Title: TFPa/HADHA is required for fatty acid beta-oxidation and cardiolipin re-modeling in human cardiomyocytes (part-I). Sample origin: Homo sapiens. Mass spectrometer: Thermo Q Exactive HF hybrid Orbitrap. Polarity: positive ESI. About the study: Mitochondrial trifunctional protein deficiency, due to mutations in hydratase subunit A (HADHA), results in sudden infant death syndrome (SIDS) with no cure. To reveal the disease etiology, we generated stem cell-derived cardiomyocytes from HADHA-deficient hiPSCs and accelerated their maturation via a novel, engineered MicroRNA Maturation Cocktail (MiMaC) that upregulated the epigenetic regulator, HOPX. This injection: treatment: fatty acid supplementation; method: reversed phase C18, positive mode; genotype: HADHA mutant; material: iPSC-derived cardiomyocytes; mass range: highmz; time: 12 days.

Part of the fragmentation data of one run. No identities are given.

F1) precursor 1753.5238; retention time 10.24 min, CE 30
picco 72.2366 int. 156;
picco 81.0699 int. 283;
picco 85.4087 int. 202;
picco 101.4987 int. 185;
picco 109.6934 int. 180;
picco 114.6716 int. 163;
picco 122.3610 int. 190;
picco 129.5517 int. 194;
picco 139.7018 int. 203;
picco 184.0022 int. 183;
picco 288.1098 int. 199;
picco 304.2182 int. 999;
picco 551.5100 int. 313;
picco 577.5132 int. 776;
picco 600.4977 int. 250;
picco 1567.2706 int. 228

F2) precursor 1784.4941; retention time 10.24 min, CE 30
picco 81.0700 int. 33;
picco 83.0857 int. 31;
picco 95.0856 int. 50;
picco 100.4114 int. 36;
picco 100.5229 int. 35;
picco 304.1971 int. 46;
picco 577.5215 int. 34;
picco 599.5028 int. 64;
picco 621.4858 int. 66;
picco 622.4849 int. 32;
picco 647.5001 int. 72;
picco 648.5051 int. 37;
picco 877.7247 int. 172;
picco 878.7294 int. 154;
picco 903.7406 int. 999;
picco 904.7438 int. 939;
picco 929.7570 int. 209;
picco 930.7613 int. 214

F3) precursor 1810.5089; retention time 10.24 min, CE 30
picco 81.0700 int. 68;
picco 83.0855 int. 43;
picco 95.0857 int. 60;
picco 103.3024 int. 38;
picco 304.2149 int. 66;
picco 599.5037 int. 52;
picco 621.4844 int. 48;
picco 625.5180 int. 49;
picco 647.4986 int. 144;
picco 648.4999 int. 66;
picco 903.7402 int. 886;
picco 904.7427 int. 832;
picco 929.7560 int. 999;
picco 930.7602 int. 957;
picco 955.7660 int. 73;
picco 956.7773 int. 102

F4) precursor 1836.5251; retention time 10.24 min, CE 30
picco 81.0700 int. 45;
picco 95.0855 int. 36;
picco 304.2188 int. 104;
picco 625.5159 int. 44;
picco 647.4975 int. 41;
picco 673.5165 int. 42;
picco 903.7374 int. 258;
picco 904.7425 int. 260;
picco 929.7557 int. 999;
picco 930.7594 int. 892;
picco 955.7714 int. 440;
picco 956.7729 int. 474

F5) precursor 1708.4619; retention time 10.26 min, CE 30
picco 82.6592 int. 48;
picco 95.0856 int. 50;
picco 116.8486 int. 46;
picco 148.0199 int. 54;
picco 208.0688 int. 55;
picco 247.2484 int. 61;
picco 258.7827 int. 47;
picco 304.2105 int. 349;
picco 348.2154 int. 53;
picco 363.5222 int. 52;
picco 713.1512 int. 64;
picco 810.5126 int. 50;
picco 827.7141 int. 73;
picco 903.7405 int. 825;
picco 904.7416 int. 999;
picco 929.7532 int. 353;
picco 930.7540 int. 459;
picco 1078.1292 int. 54

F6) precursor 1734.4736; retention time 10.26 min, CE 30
picco 75.7526 int. 32;
picco 87.0764 int. 41;
picco 103.3028 int. 39;
picco 170.0748 int. 41;
picco 274.8120 int. 40;
picco 304.2181 int. 169;
picco 321.9979 int. 42;
picco 401.9817 int. 41;
picco 647.5001 int. 61;
picco 827.7066 int. 89;
picco 853.7123 int. 58;
picco 877.7210 int. 45;
picco 878.7194 int. 168;
picco 879.7202 int. 70;
picco 903.7383 int. 368;
picco 929.7543 int. 999;
picco 955.7650 int. 63;
picco 968.7094 int. 35;
picco 1235.9105 int. 43

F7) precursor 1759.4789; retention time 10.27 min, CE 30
picco 70.5640 int. 44;
picco 85.9886 int. 42;
picco 95.0852 int. 65;
picco 98.1991 int. 56;
picco 101.0975 int. 47;
picco 135.1927 int. 52;
picco 304.2006 int. 307;
picco 430.0687 int. 43;
picco 598.0025 int. 50;
picco 615.6644 int. 51;
picco 621.4863 int. 85;
picco 713.3032 int. 59;
picco 761.2178 int. 48;
picco 877.7247 int. 720;
picco 878.7286 int. 836;
picco 903.7426 int. 931;
picco 904.7422 int. 999;
picco 995.5033 int. 54

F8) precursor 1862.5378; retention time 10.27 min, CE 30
picco 95.0855 int. 70;
picco 173.2316 int. 57;
picco 284.2392 int. 64;
picco 304.2238 int. 343;
picco 624.5103 int. 73;
picco 713.2170 int. 85;
picco 903.7338 int. 145;
picco 904.7429 int. 123;
picco 929.7583 int. 842;
picco 930.7618 int. 739;
picco 955.7747 int. 999;
picco 956.7767 int. 985;
picco 981.7978 int. 453;
picco 982.7838 int. 434;
picco 1274.5190 int. 66

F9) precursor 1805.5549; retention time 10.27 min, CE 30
picco 79.0541 int. 216;
picco 80.3305 int. 184;
picco 81.0698 int. 409;
picco 83.0855 int. 191;
picco 95.0856 int. 754;
picco 118.0653 int. 205;
picco 121.1010 int. 345;
picco 141.9380 int. 207;
picco 144.2788 int. 198;
picco 146.6336 int. 201;
picco 175.1477 int. 185;
picco 203.1800 int. 334;
picco 287.2370 int. 349;
picco 304.1924 int. 432;
picco 304.2336 int. 339;
picco 339.2927 int. 402;
picco 577.5208 int. 999;
picco 578.5225 int. 304;
picco 603.5316 int. 964;
picco 604.5358 int. 385;
picco 625.5188 int. 925;
picco 937.2615 int. 240;
picco 1751.4164 int. 219

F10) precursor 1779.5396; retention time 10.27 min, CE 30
picco 81.0701 int. 156;
picco 94.9786 int. 159;
picco 108.4334 int. 147;
picco 140.2052 int. 169;
picco 192.1344 int. 163;
picco 304.2186 int. 999;
picco 577.5179 int. 650;
picco 578.5184 int. 247;
picco 1747.8129 int. 174

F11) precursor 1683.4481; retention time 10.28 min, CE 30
picco 117.7549 int. 106;
picco 118.3828 int. 103;
picco 119.3251 int. 97;
picco 135.1197 int. 107;
picco 135.9186 int. 117;
picco 154.9923 int. 104;
picco 191.8202 int. 97;
picco 254.9242 int. 104;
picco 283.8940 int. 101;
picco 304.1989 int. 519;
picco 306.1164 int. 107;
picco 346.2067 int. 97;
picco 450.7607 int. 110;
picco 710.2287 int. 119;
picco 877.7221 int. 461;
picco 878.7180 int. 445;
picco 903.7427 int. 949;
picco 904.7430 int. 999;
picco 1567.5848 int. 109

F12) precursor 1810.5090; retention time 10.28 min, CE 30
picco 81.0700 int. 41;
picco 95.0852 int. 112;
picco 103.4139 int. 32;
picco 121.1009 int. 31;
picco 304.2096 int. 194;
picco 339.2894 int. 40;
picco 604.5333 int. 30;
picco 621.4890 int. 44;
picco 625.5165 int. 58;
picco 647.4997 int. 130;
picco 713.2099 int. 34;
picco 903.7390 int. 824;
picco 904.7437 int. 804;
picco 929.7573 int. 939;
picco 930.5527 int. 40;
picco 930.7606 int. 999;
picco 955.7793 int. 32;
picco 956.7870 int. 31;
picco 1296.6669 int. 30;
picco 1770.8689 int. 30

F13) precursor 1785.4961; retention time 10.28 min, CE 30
picco 304.2259 int. 34;
picco 599.5019 int. 31;
picco 621.4846 int. 59;
picco 647.4972 int. 31;
picco 877.7294 int. 121;
picco 878.7253 int. 111;
picco 903.7404 int. 962;
picco 904.7432 int. 999;
picco 929.7515 int. 132;
picco 930.7614 int. 147

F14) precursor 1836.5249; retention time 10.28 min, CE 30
picco 81.0700 int. 35;
picco 93.0700 int. 32;
picco 95.0855 int. 37;
picco 97.1014 int. 34;
picco 304.2028 int. 112;
picco 625.5209 int. 39;
picco 647.4994 int. 94;
picco 903.7427 int. 204;
picco 904.7382 int. 152;
picco 929.7590 int. 964;
picco 930.7586 int. 999;
picco 955.7717 int. 294;
picco 956.7724 int. 225

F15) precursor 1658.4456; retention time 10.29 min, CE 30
picco 73.8414 int. 83;
picco 77.7133 int. 86;
picco 78.2224 int. 78;
picco 121.3189 int. 95;
picco 171.5808 int. 91;
picco 190.3989 int. 86;
picco 216.5352 int. 90;
picco 304.2248 int. 472;
picco 348.2869 int. 107;
picco 502.5021 int. 88;
picco 549.4883 int. 139;
picco 571.4677 int. 162;
picco 712.8583 int. 195;
picco 827.7053 int. 737;
picco 828.7104 int. 583;
picco 853.7234 int. 918;
picco 854.7319 int. 999

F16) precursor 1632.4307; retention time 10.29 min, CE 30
picco 172.7532 int. 58;
picco 178.2826 int. 65;
picco 210.8365 int. 58;
picco 304.2177 int. 338;
picco 307.5439 int. 75;
picco 399.0452 int. 75;
picco 801.6813 int. 78;
picco 827.7075 int. 999;
picco 828.7160 int. 831;
picco 853.7285 int. 148;
picco 854.7238 int. 285;
picco 1567.9574 int. 80

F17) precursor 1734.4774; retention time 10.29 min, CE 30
picco 81.0701 int. 34;
picco 109.1014 int. 33;
picco 304.1888 int. 60;
picco 304.2292 int. 56;
picco 625.5159 int. 33;
picco 647.5007 int. 106;
picco 648.5040 int. 31;
picco 827.7027 int. 123;
picco 828.7134 int. 127;
picco 853.7200 int. 164;
picco 854.7341 int. 140;
picco 903.7388 int. 605;
picco 904.7425 int. 678;
picco 929.7559 int. 890;
picco 930.7603 int. 999;
picco 956.7534 int. 34

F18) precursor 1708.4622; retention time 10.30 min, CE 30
picco 231.4516 int. 30;
picco 304.2062 int. 131;
picco 599.5003 int. 48;
picco 621.4951 int. 47;
picco 647.4870 int. 35;
picco 827.7032 int. 149;
picco 828.7060 int. 146;
picco 877.7169 int. 123;
picco 878.7187 int. 49;
picco 903.7415 int. 819;
picco 904.7441 int. 999;
picco 929.7605 int. 197;
picco 930.7642 int. 297;
picco 1020.6262 int. 32

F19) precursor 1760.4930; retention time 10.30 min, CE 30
picco 83.0857 int. 38;
picco 95.0856 int. 36;
picco 304.1951 int. 65;
picco 625.5198 int. 67;
picco 647.5030 int. 39;
picco 853.7234 int. 264;
picco 854.7275 int. 202;
picco 879.7401 int. 43;
picco 880.7374 int. 42;
picco 903.7393 int. 129;
picco 904.7383 int. 151;
picco 929.7563 int. 889;
picco 930.7606 int. 999;
picco 955.7675 int. 207;
picco 956.7762 int. 274

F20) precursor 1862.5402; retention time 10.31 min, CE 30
picco 102.9761 int. 81;
picco 108.9264 int. 81;
picco 121.2069 int. 75;
picco 128.5985 int. 80;
picco 188.7809 int. 72;
picco 217.7025 int. 71;
picco 304.2206 int. 378;
picco 317.4950 int. 80;
picco 410.3778 int. 91;
picco 903.7480 int. 116;
picco 929.7539 int. 879;
picco 930.7590 int. 827;
picco 955.7715 int. 999;
picco 956.7741 int. 982;
picco 981.7845 int. 397;
picco 982.7884 int. 342;
picco 1014.0852 int. 85

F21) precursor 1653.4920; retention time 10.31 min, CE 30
picco 70.9360 int. 159;
picco 83.0851 int. 201;
picco 108.5922 int. 211;
picco 132.6343 int. 198;
picco 139.6194 int. 172;
picco 141.8604 int. 181;
picco 280.8120 int. 164;
picco 302.9836 int. 165;
picco 304.1899 int. 251;
picco 304.2235 int. 567;
picco 549.4839 int. 999;
picco 550.4847 int. 241;
picco 699.2792 int. 200;
picco 1335.9261 int. 193;
picco 1626.2483 int. 200

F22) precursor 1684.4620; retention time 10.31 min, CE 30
picco 81.0697 int. 33;
picco 95.0852 int. 35;
picco 304.1915 int. 61;
picco 304.2340 int. 33;
picco 549.4863 int. 57;
picco 571.4722 int. 33;
picco 827.7068 int. 146;
picco 828.7156 int. 104;
picco 853.7245 int. 976;
picco 854.7285 int. 999;
picco 879.7384 int. 271;
picco 880.7444 int. 297

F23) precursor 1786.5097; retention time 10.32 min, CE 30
picco 72.1417 int. 41;
picco 83.6379 int. 36;
picco 86.3258 int. 47;
picco 91.0536 int. 50;
picco 95.6316 int. 48;
picco 103.0933 int. 42;
picco 109.1007 int. 47;
picco 127.9717 int. 46;
picco 191.8399 int. 44;
picco 288.4010 int. 41;
picco 304.1906 int. 207;
picco 304.2330 int. 106;
picco 366.0649 int. 46;
picco 670.6282 int. 46;
picco 853.7272 int. 94;
picco 854.7244 int. 81;
picco 879.7320 int. 278;
picco 880.7385 int. 177;
picco 929.7589 int. 577;
picco 930.7587 int. 521;
picco 955.7723 int. 969;
picco 956.7726 int. 999;
picco 981.7793 int. 264;
picco 982.7867 int. 250

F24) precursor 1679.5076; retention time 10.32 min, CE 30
picco 81.0703 int. 322;
picco 95.0856 int. 224;
picco 125.0956 int. 137;
picco 157.4856 int. 120;
picco 186.6360 int. 132;
picco 304.2000 int. 834;
picco 354.2066 int. 156;
picco 549.4879 int. 999;
picco 550.4905 int. 479;
picco 575.5020 int. 771;
picco 576.5052 int. 510;
picco 577.5186 int. 332;
picco 578.5219 int. 265;
picco 603.5359 int. 256;
picco 713.2920 int. 267

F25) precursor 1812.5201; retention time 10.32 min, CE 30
picco 77.8729 int. 51;
picco 83.9650 int. 47;
picco 195.7743 int. 53;
picco 255.7167 int. 48;
picco 304.1929 int. 129;
picco 304.2301 int. 116;
picco 626.7544 int. 59;
picco 853.7081 int. 110;
picco 879.7321 int. 76;
picco 903.7225 int. 62;
picco 904.7375 int. 218;
picco 929.7491 int. 66;
picco 930.7598 int. 78;
picco 955.7704 int. 630;
picco 962.7750 int. 52;
picco 981.7845 int. 999;
picco 1462.1982 int. 56

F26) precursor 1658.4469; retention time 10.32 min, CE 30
picco 71.0858 int. 42;
picco 81.0699 int. 50;
picco 83.0856 int. 33;
picco 95.0854 int. 47;
picco 109.1011 int. 47;
picco 304.2268 int. 113;
picco 549.4886 int. 114;
picco 550.4943 int. 42;
picco 571.4705 int. 57;
picco 572.4779 int. 37;
picco 713.3928 int. 42;
picco 827.7093 int. 716;
picco 828.7135 int. 636;
picco 853.7252 int. 999;
picco 854.7291 int. 984

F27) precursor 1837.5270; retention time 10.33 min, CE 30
picco 87.0383 int. 116;
picco 87.5852 int. 109;
picco 174.0226 int. 110;
picco 192.1629 int. 107;
picco 208.9464 int. 126;
picco 304.1884 int. 218;
picco 304.2278 int. 326;
picco 335.6349 int. 122;
picco 404.9207 int. 107;
picco 710.1656 int. 144;
picco 714.3905 int. 125;
picco 929.7545 int. 999;
picco 930.7562 int. 999;
picco 955.7695 int. 172;
picco 967.9236 int. 122

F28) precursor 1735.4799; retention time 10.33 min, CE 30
picco 81.0697 int. 65;
picco 81.1782 int. 71;
picco 84.6507 int. 79;
picco 95.0852 int. 81;
picco 103.3305 int. 62;
picco 110.3955 int. 69;
picco 146.7955 int. 64;
picco 304.2268 int. 290;
picco 712.8906 int. 97;
picco 853.7264 int. 264;
picco 854.7279 int. 151;
picco 903.7419 int. 990;
picco 904.7441 int. 999;
picco 929.7531 int. 831;
picco 930.7587 int. 974

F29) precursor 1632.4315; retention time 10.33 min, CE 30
picco 72.6703 int. 61;
picco 75.7102 int. 64;
picco 304.2232 int. 363;
picco 533.5692 int. 73;
picco 545.1389 int. 81;
picco 713.1224 int. 123;
picco 827.7100 int. 999;
picco 828.7125 int. 952;
picco 854.7249 int. 95;
picco 1028.5872 int. 71;
picco 1083.6758 int. 87

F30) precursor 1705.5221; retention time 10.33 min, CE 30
picco 71.0855 int. 124;
picco 81.0700 int. 311;
picco 83.0855 int. 206;
picco 95.0851 int. 226;
picco 97.1015 int. 100;
picco 100.6781 int. 97;
picco 109.1008 int. 121;
picco 121.1006 int. 127;
picco 175.3248 int. 92;
picco 183.5345 int. 110;
picco 189.8539 int. 114;
picco 262.2337 int. 108;
picco 304.2091 int. 510;
picco 549.4858 int. 213;
picco 550.4902 int. 369;
picco 569.8015 int. 108;
picco 575.5043 int. 999;
picco 576.5052 int. 653;
picco 577.5154 int. 590;
picco 578.5212 int. 197;
picco 601.5217 int. 107;
picco 602.5214 int. 109;
picco 603.5300 int. 194;
picco 710.1868 int. 197;
picco 915.7207 int. 97;
picco 1181.0795 int. 113;
picco 1232.3459 int. 120
